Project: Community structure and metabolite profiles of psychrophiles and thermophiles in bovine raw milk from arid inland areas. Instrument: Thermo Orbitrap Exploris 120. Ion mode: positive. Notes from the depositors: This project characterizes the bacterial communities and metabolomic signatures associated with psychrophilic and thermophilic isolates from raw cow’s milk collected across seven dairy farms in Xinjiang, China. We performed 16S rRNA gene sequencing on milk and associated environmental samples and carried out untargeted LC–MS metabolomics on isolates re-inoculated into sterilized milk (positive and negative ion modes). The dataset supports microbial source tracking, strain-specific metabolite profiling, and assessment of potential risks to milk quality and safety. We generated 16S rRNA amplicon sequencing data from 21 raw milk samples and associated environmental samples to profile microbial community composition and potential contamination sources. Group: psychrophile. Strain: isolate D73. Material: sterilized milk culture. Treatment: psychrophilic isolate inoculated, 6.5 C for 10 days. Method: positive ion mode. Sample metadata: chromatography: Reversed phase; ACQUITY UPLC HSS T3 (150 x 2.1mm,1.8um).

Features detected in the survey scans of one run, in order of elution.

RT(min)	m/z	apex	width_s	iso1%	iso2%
6.84	482.406	2.1e5	18	-	-
6.84	103.956	2.0e5	9	-	-
6.84	683.491	1.9e5	5	-	-
6.84	938.784	1.8e5	3	-	-
6.84	768.553	1.4e5	1	-	-
6.84	364.204	2.9e5	9	53	-
6.84	847.810	2.8e5	7	-	-
6.84	101.063	2.7e5	5	-	-
6.84	343.149	2.6e5	2	-	-
6.84	784.584	2.3e5	7	-	-
6.84	848.578	1.9e5	3	-	-
6.84	382.442	1.8e5	3	-	-
6.84	584.474	1.8e5	5	-	-
6.84	658.510	1.7e5	5	-	-
6.84	863.619	1.6e5	1	-	-
6.84	936.516	1.6e5	3	-	-
6.84	811.606	1.4e5	4	-	-
6.85	598.397	2.9e5	5	-	-
6.85	684.650	2.3e5	5	-	-
6.85	885.737	2.0e5	7	-	-
6.85	651.146	1.9e5	12	-	-
6.85	409.384	1.6e5	6	-	-
6.85	163.039	1.5e5	4	-	-
6.85	444.324	1.4e5	2	-	-
6.85	354.410	3.6e5	3	-	-
6.85	163.991	3.3e5	18	-	-
6.85	104.107	3.0e5	11	-	-
6.85	265.253	2.2e5	3	-	-
6.85	711.523	1.9e5	3	-	-
6.85	262.181	1.8e5	7	-	-
6.85	139.963	1.5e5	3	-	-
6.85	729.412	1.4e5	3	-	-
6.85	824.656	1.4e5	4	-	-
6.86	111.521	2.9e5	13	-	-
6.86	343.212	2.6e5	2	-	-
6.86	363.196	2.6e5	12	-	-
6.86	302.269	2.2e5	4	-	-
6.86	847.017	2.1e5	4	-	-
6.86	746.567	1.8e5	1	-	-
6.86	713.237	1.7e5	4	-	-
